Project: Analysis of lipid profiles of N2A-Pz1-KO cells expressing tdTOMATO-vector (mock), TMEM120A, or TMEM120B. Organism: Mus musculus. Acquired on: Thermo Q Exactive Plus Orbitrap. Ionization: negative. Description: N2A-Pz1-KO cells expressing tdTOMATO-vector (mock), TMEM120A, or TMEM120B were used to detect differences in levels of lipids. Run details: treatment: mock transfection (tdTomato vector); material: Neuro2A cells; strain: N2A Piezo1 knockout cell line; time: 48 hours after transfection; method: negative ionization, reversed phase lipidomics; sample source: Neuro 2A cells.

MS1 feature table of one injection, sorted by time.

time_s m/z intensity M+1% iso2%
740 471.3690 1.6e5 - -
740 793.5053 1.4e5 - -
740 445.3342 1.3e5 - -
740 1057.5445 1.1e5 - -
741 697.5378 2.0e5 - -
741 391.2939 1.2e5 - -
741 624.4611 8.1e4 - -
741 450.2448 1.7e5 - -
741 201.0255 1.6e5 - -
741 331.2642 1.3e5 - -
741 360.2802 1.0e5 - -
741 239.0339 8.1e4 - -
742 355.3216 1.7e5 - -
742 257.2398 1.4e5 - -
742 457.3322 9.0e4 - -
742 615.5335 3.5e5 - -
742 611.2768 1.2e5 - -
742 1139.7749 6.4e4 - -
743 369.3008 2.4e5 - -
743 359.2955 2.0e5 - -
743 722.5071 1.4e5 - -
743 801.4919 1.3e5 - -
743 902.5278 8.8e4 - -
743 655.5872 7.5e4 - -
743 498.9696 6.6e4 - -
743 347.2534 6.3e4 - -
743 915.5241 2.3e5 - -
743 473.2861 2.2e5 36 -
743 465.0088 1.5e5 - -
743 449.2756 1.1e5 - -
743 860.5307 9.8e4 - -
743 591.2892 7.3e4 - -
743 229.9695 6.4e4 - -
743 808.5363 5.9e4 - -
744 471.2621 1.3e5 - -
744 351.2208 1.1e5 - -
744 806.5574 9.4e4 - -
744 394.2573 8.9e4 - -
744 755.4699 7.5e4 - -
744 422.2625 6.4e4 - -
744 406.3043 5.1e4 - -
744 733.4864 3.1e5 29 -
744 882.5251 2.6e5 - -
744 743.5990 2.6e5 62 -
744 363.2518 1.6e5 - -
744 780.5422 1.1e5 - -
744 853.5245 1.1e5 - -
744 597.5631 1.0e5 - -
744 367.2384 8.3e4 - -
744 809.5110 8.2e4 - -
744 760.5222 6.1e4 - -
745 720.9163 2.4e5 74 -
745 347.2884 9.7e4 - -
745 453.2984 9.4e4 - -
745 470.7561 7.9e4 - -
745 608.3929 6.8e4 - -
745 207.0309 5.6e4 - -
745 427.3904 5.2e4 - -
745 581.3636 1.0e5 - -
745 343.2659 8.8e4 - -
745 270.2521 8.0e4 - -
745 940.5816 7.1e4 70 -
745 347.1509 4.9e4 - -
746 759.5207 2.5e5 - -
746 721.5046 2.3e5 - -
746 916.5272 1.1e5 - -
746 633.4372 9.6e4 - -
746 827.5072 9.4e4 - -
746 796.5240 9.4e4 - -
746 338.2393 9.3e4 - -
746 619.5673 8.7e4 - -
746 555.2892 8.1e4 - -
746 510.9883 7.5e4 - -
746 775.5627 6.7e4 - -
746 521.3541 6.6e4 - -
746 939.5236 2.9e5 55 -
746 370.3008 2.4e5 24 98
746 367.0386 9.8e4 - -
746 387.2731 8.9e4 - -
746 232.9754 8.4e4 - -
746 911.5724 7.2e4 - -
746 449.0417 5.1e4 - -
746 745.6058 5.0e4 - -
747 373.3130 2.5e5 27 -
747 781.5460 6.2e4 - -
747 471.7641 4.8e4 - -
747 495.3034 1.4e5 - -
747 841.5260 8.2e4 - -
747 478.3183 8.1e4 - -
747 845.5379 6.4e4 - -
747 935.2577 6.1e4 - -
747 428.3237 5.2e4 - -
747 941.4978 4.5e4 - -
748 285.0355 2.2e5 - -
748 387.0261 1.8e5 - -
748 419.2390 1.1e5 - -
748 461.0147 1.0e5 - -
748 372.3166 8.6e4 - -
748 234.0261 7.4e4 - -
748 760.5524 5.8e4 - -
748 211.1340 5.5e4 - -
748 252.9979 5.2e4 - -
748 505.4107 5.1e4 - -
748 421.3299 4.9e4 - -
748 806.4997 3.5e5 - -
748 910.5679 1.2e5 - -
748 827.5577 1.0e5 - -
748 220.9907 9.6e4 - -
748 760.3478 8.5e4 - -
748 933.2866 8.2e4 - -
748 475.0302 7.7e4 - -
748 1151.7081 6.5e4 - -
749 317.2503 2.6e5 - -
749 830.5703 1.7e5 - -
749 783.5035 1.4e5 - -
749 804.4818 6.5e4 - -
749 1189.7888 6.3e4 - -
749 238.0374 5.2e4 - -
749 233.0452 5.1e4 - -
749 624.4611 4.5e4 - -
749 477.3219 4.3e4 - -
749 381.3373 1.0e5 - -
749 257.2399 1.0e5 - -
749 679.4932 8.5e4 42 -
749 235.0225 8.3e4 - -
749 224.0234 7.6e4 - -
749 1027.5555 5.9e4 - -
749 496.3067 4.5e4 - -
750 759.5035 2.7e5 - -
750 780.4821 1.2e5 - -
750 271.2280 4.8e4 - -
750 1047.5426 1.3e5 65 -
750 821.5201 7.8e4 - -
750 968.5505 4.7e4 - -
751 782.5003 2.9e5 - -
751 1179.7386 2.8e5 74 31
751 461.3335 1.5e5 - -
751 815.5552 1.3e5 52 -
751 769.5048 1.1e5 44 -
751 522.3222 1.0e5 - -
751 848.5697 8.9e4 58 -
751 701.4388 7.5e4 - -
751 401.3443 5.7e4 - -
751 232.0853 5.2e4 - -
751 298.1564 5.0e4 - -
751 829.5233 2.4e5 - -
751 383.3166 9.7e4 - -
751 793.5255 8.1e4 - -
751 499.3372 8.0e4 - -
751 989.5410 6.8e4 80 -
751 781.4852 5.1e4 - -
751 887.5488 5.1e4 - -
752 760.5058 6.3e4 - -
752 947.5930 4.9e4 - -
752 738.4207 4.6e4 - -
752 204.0359 1.3e5 - -
752 498.3434 1.0e5 - -
752 507.4779 9.7e4 - -
752 537.4884 7.9e4 - -
752 775.5262 5.8e4 - -
752 755.5507 5.3e4 - -
753 830.5268 1.3e5 - -
753 904.5558 1.2e5 - -
753 283.4166 9.7e4 - -
753 239.0597 5.2e4 - -
753 623.9174 4.4e4 - -
753 240.9834 4.4e4 - -
753 739.5407 3.4e5 - -
753 735.5576 8.8e4 - -
753 733.9240 8.8e4 90 -
753 862.5469 6.4e4 - -
753 455.0849 4.7e4 - -
753 279.1637 4.5e4 - -
753 412.2856 4.5e4 - -
754 497.3401 2.7e5 - -
754 655.4213 2.5e5 57 -
754 821.5361 2.3e5 - -
754 712.4702 1.3e5 - -
754 397.3131 9.0e4 - -
754 483.2622 6.9e4 69 -
754 512.9853 4.5e4 - -
755 847.5370 2.7e5 - -
755 664.4193 1.5e5 34 -
755 900.5224 1.4e5 - -
755 739.4891 1.2e5 - -
755 379.2829 9.5e4 - -
755 942.5454 9.5e4 - -
755 778.5261 9.1e4 37 -
755 823.5359 8.2e4 - -
755 611.4086 7.4e4 - -
755 720.4828 7.1e4 52 -
755 854.4991 6.4e4 - -
755 958.5217 6.0e4 - -
755 714.4663 4.5e4 - -
755 417.2985 1.4e5 - -
755 868.5451 8.1e4 - -
755 636.3883 5.9e4 - -
755 945.5146 5.4e4 115 -
755 1042.7691 4.8e4 - -
755 491.0430 4.6e4 - -
756 754.5477 1.9e5 - -
756 233.0817 7.3e4 - -
756 796.5226 6.8e4 - -
756 830.4970 5.6e4 - -
756 785.5360 5.5e4 - -
756 318.2537 5.1e4 - -
756 831.5291 4.5e4 - -
756 798.5341 1.4e5 42 -
756 733.5034 9.5e4 35 -
756 708.4470 8.9e4 48 -
756 777.5484 5.3e4 - -
756 880.5358 5.1e4 - -
756 723.5021 4.9e4 - -
757 832.5151 3.3e5 - -
757 856.5438 3.0e5 - -
757 911.5536 2.6e5 67 -
757 453.4061 1.7e5 33 -
757 867.5422 1.1e5 - -
757 960.7681 1.0e5 53 -
757 337.3023 8.5e4 - -
757 837.2816 5.1e4 - -
757 946.5174 4.7e4 - -
757 233.0452 4.7e4 - -
757 830.4796 4.5e4 - -
757 748.4778 1.7e5 38 -
757 935.5522 7.7e4 - -
757 820.5433 7.0e4 - -
757 316.2539 6.9e4 - -
757 640.6249 6.7e4 - -
758 871.5374 2.6e5 45 -
758 646.4535 2.0e5 - -
758 441.3200 1.2e5 34 -
758 718.5038 1.0e5 37 -
758 739.5232 8.9e4 - -
758 468.2817 4.5e4 - -
758 796.5730 1.4e5 48 -
758 937.5421 1.4e5 42 -
758 440.3236 7.2e4 - -
758 265.0483 7.0e4 - -
758 398.3356 6.1e4 - -
758 840.5551 5.3e4 - -
758 846.5528 4.8e4 - -
759 857.5460 8.8e4 - -
759 925.5446 7.1e4 - -
759 315.2540 5.3e4 - -
759 306.0265 4.9e4 - -
759 233.0448 4.6e4 - -
759 992.5602 4.3e4 - -
759 920.5505 7.4e4 - -
759 469.0292 5.6e4 - -
759 804.5413 4.3e4 - -
760 397.3323 2.1e5 - -
760 727.4541 5.5e4 - -
760 299.0060 5.1e4 - -
760 819.5411 1.4e5 - -
760 848.5403 1.3e5 - -
760 959.0238 7.2e4 - -
760 253.1446 5.2e4 - -
761 893.5576 1.0e5 - -
761 393.1715 4.4e4 - -
761 271.1915 4.3e4 - -
761 692.4885 1.7e5 50 -
761 206.0071 8.0e4 - -
761 919.5455 7.9e4 - -
761 646.4066 6.1e4 - -
761 921.5537 5.7e4 - -
761 735.5218 5.6e4 - -
761 923.5743 5.3e4 - -
761 215.0924 5.2e4 - -
761 843.5776 4.9e4 - -
761 821.5823 4.5e4 - -
761 493.3524 4.4e4 - -
762 841.5727 2.4e5 - -
762 831.4974 4.9e4 - -
762 277.1447 4.5e4 - -
762 941.5420 1.7e5 - -
762 894.5608 8.2e4 - -
762 233.0453 6.0e4 - -
763 226.0577 2.6e5 - -
763 918.5427 2.3e5 - -
763 745.5509 4.6e4 - -
763 361.2574 1.9e5 21 -
763 842.5762 1.0e5 - -
763 803.5080 7.5e4 - -
763 881.5558 5.4e4 - -
763 482.7561 5.2e4 - -
763 466.3104 4.5e4 - -
763 273.9765 4.4e4 - -
764 839.5521 1.5e5 - -
764 898.5561 9.2e4 - -
764 999.5436 9.0e4 39 -
764 261.0244 4.6e4 - -
764 808.5730 1.2e5 51 -
764 937.5675 8.6e4 53 -
764 794.5568 7.6e4 - -
764 1063.6912 7.1e4 46 -
764 695.4669 5.9e4 69 -
764 201.1133 4.7e4 - -
765 1123.7142 1.2e5 60 -
765 951.5623 8.3e4 72 -
765 959.5263 5.8e4 - -
765 927.5405 5.4e4 - -
765 823.5916 5.1e4 - -
765 671.4653 2.0e5 43 -
765 501.3583 1.8e5 - -
765 650.3271 5.8e4 - -
765 253.1446 4.6e4 - -
766 897.5523 1.7e5 - -
766 360.2609 1.1e5 - -
766 606.4581 5.5e4 - -
766 705.5088 4.9e4 - -
766 738.4855 1.0e5 - -
766 792.5206 9.1e4 - -
766 919.5104 6.2e4 72 -
766 946.5666 5.6e4 - -
766 1107.5624 5.5e4 - -
766 1133.6969 4.6e4 - -
767 911.5269 1.1e5 - -
767 847.5551 1.0e5 35 -
767 502.3616 6.6e4 - -
767 1005.5718 6.4e4 - -
767 749.5744 1.2e5 - -
767 926.5371 9.9e4 - -
767 408.2988 9.1e4 - -
768 783.5008 3.5e5 - -
768 800.5554 3.3e5 27 -
768 564.3443 2.5e5 - -
768 1025.5588 1.7e5 68 -
768 864.5021 1.7e5 51 -
768 605.4548 1.2e5 - -
768 746.5074 1.1e5 - -
768 765.5061 1.0e5 - -
768 859.6076 9.7e4 - -
768 744.5193 7.1e4 - -
768 346.1770 6.8e4 - -
768 772.5232 6.8e4 - -
768 412.2856 5.5e4 - -
768 483.2618 4.8e4 - -
768 665.5029 4.5e4 - -
769 520.3510 2.8e5 - -
769 765.5403 9.7e4 - -
769 822.5877 1.2e5 - -
770 407.2955 3.0e5 - -
770 257.2398 9.6e4 - -
770 473.2826 5.8e4 - -
770 581.3635 4.5e4 - -
770 991.5564 1.1e5 42 -
770 225.0613 5.2e4 - -
770 201.0769 4.7e4 - -
771 787.5514 2.2e5 - -
771 566.4788 1.3e5 - -
771 565.3477 1.1e5 - -
771 569.4533 7.4e4 - -
771 225.1496 6.3e4 - -
771 837.2814 6.2e4 - -
771 694.4314 4.8e4 - -
771 233.1031 4.7e4 - -
771 834.3050 3.4e5 38 -
771 622.3727 8.7e4 - -
771 934.2981 7.3e4 - -
771 484.2699 6.9e4 - -
771 521.3542 6.8e4 - -
771 298.1563 6.2e4 - -
771 232.0484 5.0e4 - -
771 254.2207 4.5e4 - -
772 1049.5579 2.3e5 54 29
772 257.2396 1.1e5 - -
772 795.5406 7.4e4 - -
772 650.4037 6.9e4 - -
772 318.2536 6.4e4 - -
772 905.5589 6.0e4 - -
772 255.1966 5.7e4 - -
772 842.5208 5.4e4 - -
772 886.3907 4.8e4 - -
772 983.5304 4.8e4 - -
772 889.5639 2.3e5 - -
772 361.3110 1.8e5 34 -
772 929.5588 1.1e5 - -
772 943.5132 7.3e4 70 -
772 822.5320 6.7e4 - -
772 439.4155 6.5e4 - -
772 470.2543 4.7e4 - -
773 812.5460 3.2e5 - -
773 734.9319 3.1e5 88 -
773 352.3300 9.2e4 - -
773 731.5240 9.0e4 52 -
773 762.2480 7.3e4 - -
773 457.4261 5.9e4 - -
773 204.9403 4.8e4 - -
773 756.5660 4.6e4 - -
773 326.1875 1.4e5 - -
773 820.5726 7.1e4 - -
773 791.5215 6.4e4 - -
773 668.5155 6.1e4 - -
773 565.4626 5.5e4 - -
773 283.4166 4.6e4 - -
774 1029.5710 8.9e4 - -
774 628.4602 5.9e4 - -
774 313.0783 5.1e4 - -
774 277.1445 4.6e4 - -
